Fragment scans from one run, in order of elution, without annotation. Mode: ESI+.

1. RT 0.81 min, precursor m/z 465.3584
m/e       I(rel)
97.0770   3
165.0289  3
354.1887  14
387.3291  4
392.1468  8
405.1541  4
429.3278  6
447.2317  4
447.3543  8
448.2132  100

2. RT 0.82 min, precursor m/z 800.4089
m/e       I(rel)
119.0868  10
135.0813  2
281.1396  6
313.1188  15
369.1818  51
386.2106  27
397.1985  2
415.2117  100
432.2386  26
800.4148  20

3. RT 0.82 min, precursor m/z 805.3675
m/e       I(rel)
391.1736  11
437.1937  100
805.3662  26

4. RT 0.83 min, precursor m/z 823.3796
m/e       I(rel)
407.1846  6
408.1848  8
409.1678  44
437.1950  100
438.1966  15
439.2026  8
453.1677  9
454.1660  3
455.1674  7
823.3831  42

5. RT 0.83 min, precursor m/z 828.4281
m/e       I(rel)
119.0856  12
263.1283  13
397.2024  83
414.2294  100
415.2110  23
432.2324  8
437.2023  4
438.2004  2
460.2709  27
828.4243  21

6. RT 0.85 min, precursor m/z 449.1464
m/e       I(rel)
83.0532   2
98.9845   4
163.0151  4
208.9524  2
260.9876  12
321.9235  4
337.0251  37
393.0871  91
431.8857  22
449.1472  100

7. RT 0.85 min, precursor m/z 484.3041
m/e       I(rel)
88.1140   39
100.1125  4
341.0127  2
389.3492  2
403.3557  12
413.3371  10
431.3537  18
449.3641  16
467.3717  14
484.3057  100

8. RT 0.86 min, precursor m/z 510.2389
m/e       I(rel)
175.0157  4
321.0291  3
331.1310  24
377.0915  12
387.1939  17
395.1019  34
433.1544  21
451.1649  100
493.2108  91
510.2401  22

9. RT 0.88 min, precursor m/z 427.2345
m/e       I(rel)
59.0638   34
119.0859  14
196.8132  3
197.0519  4
410.1807  5
410.3244  2
427.2388  100

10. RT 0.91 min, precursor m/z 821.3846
m/e       I(rel)
407.1829  100
437.1932  98
453.1692  9
479.2347  2
821.3874  38

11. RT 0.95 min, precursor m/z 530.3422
m/e       I(rel)
74.0983   9
88.1143   9
132.1378  6
409.1699  5
410.1783  12
459.3819  3
473.1479  16
474.1508  91
513.4213  3
530.3463  100

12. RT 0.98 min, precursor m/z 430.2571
m/e       I(rel)
88.1145   35
133.0651  74
135.0840  5
251.1293  59
279.1223  8
283.0708  4
385.2072  3
395.1839  12
413.1935  23
430.2600  100

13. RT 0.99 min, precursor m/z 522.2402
m/e       I(rel)
105.0705  4
260.9918  7
337.0231  14
385.1606  4
393.0881  41
449.1482  100
505.2193  27
522.2422  24

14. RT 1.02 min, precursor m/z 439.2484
m/e       I(rel)
83.0533   4
111.0456  3
119.0864  100
133.0641  17
214.9527  21
261.1092  30
368.2924  10
379.1709  5
439.2483  51

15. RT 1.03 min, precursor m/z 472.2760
m/e       I(rel)
74.0999   10
88.1150   11
102.1254  6
119.0875  21
352.1787  9
391.3529  21
412.1227  18
419.2799  12
427.1952  16
472.2793  100

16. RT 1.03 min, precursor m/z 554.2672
m/e       I(rel)
195.0423  8
355.2646  3
369.0508  8
391.2875  3
425.1124  40
481.1733  100
501.4025  10
519.4061  22
537.4134  22
554.2593  8

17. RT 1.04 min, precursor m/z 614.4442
m/e       I(rel)
230.2472  9
301.1473  25
302.1507  19
321.2490  7
335.1259  47
336.1250  100
555.1658  14
555.1863  17
597.1738  10
614.4402  55

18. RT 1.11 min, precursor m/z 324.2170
m/e       I(rel)
57.0711   1
149.0219  58
205.0832  5
223.1095  7
265.1297  5
279.0949  4
279.1602  59
307.1691  2
324.2185  100

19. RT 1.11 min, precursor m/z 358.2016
m/e       I(rel)
91.0561   9
149.0258  14
173.1317  13
205.0903  8
229.0437  10
238.0000  4
256.9590  12
313.1485  19
341.0952  100
358.1997  71

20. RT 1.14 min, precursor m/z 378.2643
m/e       I(rel)
83.0871   18
88.1137   10
100.1133  100
185.0808  11
255.9803  49
256.9659  61
257.9632  42
343.2904  10
361.2242  13
361.2711  20

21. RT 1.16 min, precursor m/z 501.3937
m/e       I(rel)
59.0634   100
249.1072  15
360.2472  15
419.1900  43
456.2378  20
456.2782  11
483.2727  24
483.3783  9
484.3655  9
501.3923  40

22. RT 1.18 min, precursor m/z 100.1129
m/e       I(rel)
53.0397   5
55.0574   86
59.0647   4
83.0876   62
100.1135  100

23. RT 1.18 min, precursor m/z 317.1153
m/e       I(rel)
81.0691   3
98.9749   6
196.9179  10
196.9238  5
196.9431  2
256.9623  29
256.9820  8
282.2463  12
300.2584  6
317.1156  100

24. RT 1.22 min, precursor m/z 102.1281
m/e       I(rel)
58.0684   6
60.0484   91
60.0851   13
72.0831   3
74.0975   5
102.1298  100

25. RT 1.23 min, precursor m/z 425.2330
m/e       I(rel)
85.0286   9
99.0419   10
105.0672  18
133.0669  100
141.0879  24
187.1068  12
233.1248  12
249.1084  12
291.1571  52
425.2367  10

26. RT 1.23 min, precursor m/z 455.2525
m/e       I(rel)
59.0646   36
119.0893  7
175.1128  2
197.1522  2
395.3459  4
401.3474  3
419.3437  3
455.2494  100

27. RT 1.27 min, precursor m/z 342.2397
m/e       I(rel)
88.1149   14
91.0555   9
135.1113  9
175.1144  21
230.0378  15
300.1759  13
307.2595  38
307.2796  13
325.1759  13
342.2430  100

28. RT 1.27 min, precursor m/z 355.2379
m/e       I(rel)
59.0653   72
65.0446   6
88.1202   13
91.0525   13
175.0245  18
199.0678  20
261.0669  17
267.0022  17
299.1497  18
355.2362  100

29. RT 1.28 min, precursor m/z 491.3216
m/e       I(rel)
184.0749  16
215.1365  3
223.0508  3
271.2122  3
319.0479  6
335.1804  4
375.1074  9
431.1763  27
473.3658  6
491.3235  100

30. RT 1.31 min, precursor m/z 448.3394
m/e       I(rel)
215.1432  2
223.0541  8
271.2068  4
279.1139  4
319.0486  5
335.1754  5
375.1122  14
431.1746  100
448.3423  42

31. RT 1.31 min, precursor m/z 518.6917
m/e       I(rel)
88.1089   8
104.1058  87
124.9968  10
184.0821  85
483.2690  79
500.3208  100

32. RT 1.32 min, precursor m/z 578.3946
m/e       I(rel)
104.1080  2
184.0736  14
451.1667  3
502.3281  7
520.3407  100
561.2756  3
578.3953  13

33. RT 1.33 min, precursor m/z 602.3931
m/e       I(rel)
104.1074  3
184.0736  11
526.3350  5
544.3395  100
602.3963  7

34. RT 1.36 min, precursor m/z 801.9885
m/e       I(rel)
104.1083  3
483.2468  32
484.2562  2
520.3351  8
542.3203  100
543.3233  4
544.3317  2
566.3203  2
801.9843  35

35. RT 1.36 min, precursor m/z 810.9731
m/e       I(rel)
104.1074  3
502.3287  1
520.3376  2
539.3046  2
539.3242  2
542.3178  5
551.3129  6
558.2852  3
793.5314  1
810.9792  100

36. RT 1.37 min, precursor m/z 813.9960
m/e       I(rel)
104.1084  3
483.2512  19
484.2555  2
507.2460  14
520.3408  4
542.3220  100
543.3284  4
566.3234  52
568.3478  3
813.9873  35

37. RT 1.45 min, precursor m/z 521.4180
m/e       I(rel)
86.0984   4
104.1084  25
105.1117  7
125.0004  7
184.0739  100
185.0767  31
338.2776  4
444.2606  3
503.3343  59
519.6798  3

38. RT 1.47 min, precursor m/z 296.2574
m/e       I(rel)
149.0229  44
166.0097  8
184.0221  5
194.9156  4
205.0858  9
240.0851  6
251.1751  4
279.1592  11
279.2368  4
296.2585  100

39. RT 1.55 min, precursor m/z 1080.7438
m/e       I(rel)
483.2474  7
518.3217  20
519.3227  4
534.3040  2
542.3200  100
568.3342  6
1080.7441 53

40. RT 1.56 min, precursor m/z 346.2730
m/e       I(rel)
98.9855   26
174.9932  17
176.9891  4
223.1478  6
250.9984  13
252.9993  17
284.0220  11
302.0301  9
329.0083  50
346.2762  100

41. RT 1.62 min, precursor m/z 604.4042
m/e       I(rel)
104.1088  3
184.0738  11
469.2701  2
528.3456  5
546.3547  100
587.4048  2
604.4051  13

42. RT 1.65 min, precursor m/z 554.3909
m/e       I(rel)
104.1084  3
184.0739  14
478.3297  7
496.3409  100
554.3946  11

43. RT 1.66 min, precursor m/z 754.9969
m/e       I(rel)
104.1085  3
184.0728  8
459.2480  23
478.3292  4
496.3414  77
497.3443  6
518.3215  100
519.3287  4
754.9934  30

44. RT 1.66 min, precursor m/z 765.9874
m/e       I(rel)
104.1093  2
459.2476  25
518.3229  100
519.3228  4
765.9852  16

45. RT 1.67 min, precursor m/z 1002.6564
m/e       I(rel)
459.2430  1
496.3390  12
497.3397  1
510.3516  1
518.3220  7
754.9940  1
910.5431  1
991.6699  35
992.6766  4
1002.6575 100

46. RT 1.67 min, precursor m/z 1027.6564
m/e       I(rel)
496.3404  7
518.3293  10
519.3165  4
544.3467  6
546.3563  8
991.6573  7
1013.6619 6
1014.6504 14
1015.6237 6
1027.6664 100

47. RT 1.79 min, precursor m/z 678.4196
m/e       I(rel)
184.0721  5
518.3236  3
519.3149  3
526.2958  3
526.3142  3
559.1622  3
616.2922  6
617.1740  10
618.1813  100
678.4220  17

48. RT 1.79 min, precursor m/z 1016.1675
m/e       I(rel)
496.3390  6
518.3240  5
519.3155  2
522.3640  2
544.3436  4
991.6752  4
992.6821  2
1013.6603 4
1014.6595 3
1016.1639 100

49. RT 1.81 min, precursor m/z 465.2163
m/e       I(rel)
197.0709  18
220.1244  31
222.1375  13
223.1475  14
235.1483  100
299.1205  15
313.1330  15
331.1453  60
448.3467  14
465.2143  39

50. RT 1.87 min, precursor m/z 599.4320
m/e       I(rel)
219.1754  3
319.1942  100
599.4352  58

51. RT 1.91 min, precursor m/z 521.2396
m/e       I(rel)
184.0741  11
213.0525  21
259.0134  33
314.1219  8
401.1977  25
448.1949  9
461.2032  8
465.1801  100
503.4106  16
504.2596  33

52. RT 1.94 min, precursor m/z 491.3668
m/e       I(rel)
117.0102  4
147.0204  4
165.0305  8
183.0415  15
229.0023  42
379.1078  7
417.1605  2
435.1704  100
491.3716  8

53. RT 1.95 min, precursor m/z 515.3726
m/e       I(rel)
100.1133  5
235.1318  7
237.1429  10
247.1667  9
265.1764  6
434.4060  7
458.1579  14
459.1566  54
462.4067  9
515.3727  100

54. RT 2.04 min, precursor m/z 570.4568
m/e       I(rel)
89.0614   3
133.0856  6
177.1114  4
327.2047  2
371.2267  27
455.1357  2
511.2769  20
512.3583  5
553.4297  8
570.4555  100

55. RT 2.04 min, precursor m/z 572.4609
m/e       I(rel)
184.0723  15
373.2323  15
455.1352  16
456.1378  68
511.2033  6
512.2009  75
513.2834  11
513.2975  9
531.1709  26
572.4647  100

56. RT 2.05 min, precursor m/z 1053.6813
m/e       I(rel)
184.0754  1
473.2618  2
485.2565  2
505.3482  1
522.3541  35
523.3575  28
532.3392  15
533.3422  6
544.3373  7
1053.6837 100

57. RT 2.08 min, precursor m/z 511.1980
m/e       I(rel)
86.0973   4
104.1083  20
105.1121  4
125.0007  7
184.0733  95
185.0764  26
328.2941  6
455.1347  72
493.3483  49
511.1986  100

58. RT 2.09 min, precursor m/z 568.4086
m/e       I(rel)
104.1071  2
184.0737  15
492.3427  4
510.3553  100
533.2322  2
568.4139  12

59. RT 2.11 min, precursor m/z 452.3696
m/e       I(rel)
371.3315  6
389.3301  4
389.3454  7
392.1739  8
399.3331  30
417.3366  29
435.1617  86
435.3354  10
435.3605  13
452.3720  100

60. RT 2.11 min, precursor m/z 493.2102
m/e       I(rel)
159.0797  3
215.1456  13
223.0531  20
271.2052  13
279.1168  23
321.0290  24
335.1775  33
377.0903  38
433.1536  100
493.2104  4

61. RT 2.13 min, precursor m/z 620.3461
m/e       I(rel)
88.1147   33
89.1191   10
132.1399  100
184.0753  7
532.3217  4
533.2852  5
560.2954  2
561.2824  3
561.3110  3
603.3050  5

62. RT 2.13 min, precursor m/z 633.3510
m/e       I(rel)
101.1105  5
102.1303  20
103.0874  6
377.1943  6
531.2734  9
573.2955  6
573.4149  100
616.1708  12
616.1931  6
633.3494  35

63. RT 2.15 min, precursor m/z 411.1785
m/e       I(rel)
133.0663  65
243.0967  13
308.1477  15
310.1736  100
327.0828  4
351.1761  4
351.2057  32
351.2284  20
369.1399  4
393.1609  8

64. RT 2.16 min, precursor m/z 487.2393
m/e       I(rel)
133.0418  2
149.0327  2
151.0535  4
178.9981  1
217.0980  17
235.1077  30
281.0700  26
431.1823  5
469.2423  3
487.2345  100

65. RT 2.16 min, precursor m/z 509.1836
m/e       I(rel)
104.1091  6
159.0854  3
223.0523  5
279.1202  3
321.0291  7
380.1027  3
436.1570  4
453.1182  12
492.2257  6
509.1828  100

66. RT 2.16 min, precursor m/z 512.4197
m/e       I(rel)
104.1094  15
184.0726  57
185.0765  30
186.0780  19
327.2005  15
455.1363  19
456.1398  100
494.3516  39
495.3952  14
512.4128  17

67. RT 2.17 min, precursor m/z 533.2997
m/e       I(rel)
104.1083  8
119.0865  13
120.0895  7
146.9823  4
328.2951  8
413.1911  3
473.2637  15
474.2668  100

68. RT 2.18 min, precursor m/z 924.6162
m/e       I(rel)
195.1240  29
377.3280  59
394.3547  100
510.3498  7
531.2789  8
553.2507  6
804.3859  8
847.6256  12
864.5973  7
924.6072  12

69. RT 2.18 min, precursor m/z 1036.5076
m/e       I(rel)
119.0857  5
307.1196  4
397.1965  7
411.1823  3
506.3584  7
531.2729  100
547.2712  3
548.2997  44
1036.5046 32

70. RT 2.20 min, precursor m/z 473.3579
m/e       I(rel)
59.0633   5
295.1947  39
313.2067  2
353.1537  11
353.2402  7
355.2181  8
377.1942  2
413.1304  1
413.2635  4
473.3577  100

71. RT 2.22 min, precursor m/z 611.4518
m/e       I(rel)
279.2332  5
280.2350  5
295.1949  100
313.2023  4
355.2181  6
551.4325  95
558.4659  5
576.4718  17
593.4507  3
594.4798  16

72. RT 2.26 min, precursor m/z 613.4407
m/e       I(rel)
279.2310  7
280.2347  7
392.3618  11
406.3762  7
436.3496  11
553.2551  6
560.4772  50
578.4841  92
596.4960  60
613.4374  100

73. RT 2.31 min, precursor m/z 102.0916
m/e       I(rel)
58.0678   6
60.0477   100
60.0846   15
72.0834   2
74.1002   5
102.0929  56

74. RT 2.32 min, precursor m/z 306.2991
m/e       I(rel)
57.0752   7
89.0613   41
107.0715  100
113.0638  6
171.1364  7
271.1077  6
271.1689  5
271.1945  6
289.2746  58
306.2972  29

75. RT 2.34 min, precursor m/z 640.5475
m/e       I(rel)
279.2326  10
297.2436  4
315.2507  3
360.2252  3
391.3553  5
559.4682  8
577.4794  20
595.4901  9
623.3021  8
640.5497  100

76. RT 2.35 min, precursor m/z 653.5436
m/e       I(rel)
59.0634   10
184.0751  3
186.0818  1
337.2103  1
371.2253  1
465.2126  1
593.4080  1
617.4272  1
636.2905  5
653.5485  100

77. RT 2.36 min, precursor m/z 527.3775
m/e       I(rel)
127.0053  1
184.0725  15
185.0757  8
186.0771  10
187.0830  4
407.2036  2
467.2267  2
509.3705  9
510.1866  2
527.3781  100

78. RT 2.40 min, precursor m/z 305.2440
m/e       I(rel)
57.0793   3
98.9806   4
113.0574  4
137.0105  2
221.1403  1
287.2242  5
305.2447  100

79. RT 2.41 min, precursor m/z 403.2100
m/e       I(rel)
343.2008  8
403.2138  100

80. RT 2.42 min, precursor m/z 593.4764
m/e       I(rel)
279.2336  3
390.3407  4
462.3668  5
476.3815  3
533.3517  3
540.4385  6
558.4586  34
575.4655  9
576.4697  26
593.4720  100

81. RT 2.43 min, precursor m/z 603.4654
m/e       I(rel)
321.2101  100
603.4645  73

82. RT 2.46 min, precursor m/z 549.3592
m/e       I(rel)
119.0872  22
120.0892  10
133.0639  5
263.1289  9
264.1315  4
398.2018  9
489.2797  6
490.2860  31
532.2769  93
549.3611  100

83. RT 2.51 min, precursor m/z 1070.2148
m/e       I(rel)
104.1079  2
487.2779  27
488.2841  5
546.3519  100
547.3568  33
805.0248  3
1070.2173 73

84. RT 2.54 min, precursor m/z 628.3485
m/e       I(rel)
104.1090  4
262.0841  3
465.2364  39
487.2778  40
546.3533  100
568.3441  7
611.4863  2
628.3522  81

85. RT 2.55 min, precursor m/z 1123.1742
m/e       I(rel)
525.3769  3
543.3439  4
546.3533  47
547.3542  20
548.3561  9
562.3137  3
805.0250  100
805.5161  6
805.5409  3
1123.1744 63

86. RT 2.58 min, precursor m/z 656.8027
m/e       I(rel)
525.1817  5
527.1839  8
581.2420  19
582.2475  7
583.2501  32
637.3041  49
639.3088  100
640.3210  7
654.3262  5
656.8077  11

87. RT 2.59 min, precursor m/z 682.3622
m/e       I(rel)
393.0881  1
525.1770  3
581.2412  14
622.3423  1
637.3038  26
680.1708  1
682.3627  100

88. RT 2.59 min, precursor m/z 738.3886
m/e       I(rel)
100.1135  5
101.0722  6
101.1093  13
102.0933  12
102.1290  64
393.0847  3
525.1793  8
581.2400  40
637.3017  100
659.2635  3

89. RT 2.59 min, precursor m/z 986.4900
m/e       I(rel)
546.3571  10
581.2417  18
637.3052  100
638.3043  8
654.3248  18
660.2919  9
675.2608  11
682.3618  83
683.3783  12
986.4901  12

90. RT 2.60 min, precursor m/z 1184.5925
m/e       I(rel)
119.0866  3
397.2011  5
411.1798  3
531.2737  100
546.3535  14
547.3553  18
548.2977  12
548.3613  9
637.3060  6
1184.6090 50

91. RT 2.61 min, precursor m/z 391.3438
m/e       I(rel)
71.0888   2
89.0603   2
133.0850  3
149.0242  100
167.0339  14
195.1240  12
251.0459  5
279.1595  9

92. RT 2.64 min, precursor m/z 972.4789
m/e       I(rel)
525.1787  3
581.2421  17
637.3033  100
638.3080  7
654.3306  31
655.3327  3
972.4766  21

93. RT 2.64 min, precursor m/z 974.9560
m/e       I(rel)
581.2428  14
637.3040  100
638.3080  13
639.3107  7
640.3140  4
654.3320  16
659.2870  69
660.2896  4
966.4394  4
974.9550  63

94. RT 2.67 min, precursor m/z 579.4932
m/e       I(rel)
119.0873  15
120.0838  4
184.0756  4
309.2127  17
523.3585  8
533.2761  12
534.2773  33
543.4692  13
561.4866  53
579.4883  100

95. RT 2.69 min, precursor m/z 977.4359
m/e       I(rel)
341.2559  2
524.3724  2
525.1941  3
581.2416  5
637.3083  8
659.2842  100
660.2857  4
977.4347  89

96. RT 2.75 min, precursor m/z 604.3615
m/e       I(rel)
74.0980   19
119.0861  3
263.1276  2
323.2701  2
324.2810  2
487.2820  5
531.2711  11
546.3575  11
587.2896  1
604.3583  100

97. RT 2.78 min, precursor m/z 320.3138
m/e       I(rel)
88.1150   5
89.0629   41
97.0602   3
98.9735   15
102.1257  4
107.0717  100
200.0562  18
257.1461  5
303.2926  64
320.3103  41

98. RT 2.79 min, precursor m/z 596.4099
m/e       I(rel)
137.0614  17
279.2312  17
403.3562  74
543.3608  21
543.4769  65
560.4762  14
561.4838  100
578.4809  24
579.4827  13
579.4971  7

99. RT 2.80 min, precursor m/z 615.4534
m/e       I(rel)
263.2371  6
281.2476  21
282.2516  19
299.2587  5
300.2631  6
317.2681  14
318.2708  13
580.5003  11
598.5118  11
615.4584  100

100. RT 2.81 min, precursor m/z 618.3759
m/e       I(rel)
88.0775   2
88.1136   32
119.0854  1
338.2355  2
339.2553  1
340.2605  1
382.1751  1
397.1964  1
531.2698  4
618.3729  100

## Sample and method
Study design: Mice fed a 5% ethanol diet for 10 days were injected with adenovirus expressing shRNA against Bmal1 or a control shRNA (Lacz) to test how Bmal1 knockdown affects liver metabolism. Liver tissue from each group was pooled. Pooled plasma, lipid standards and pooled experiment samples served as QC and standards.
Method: positive mode
Run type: pooled QC
Data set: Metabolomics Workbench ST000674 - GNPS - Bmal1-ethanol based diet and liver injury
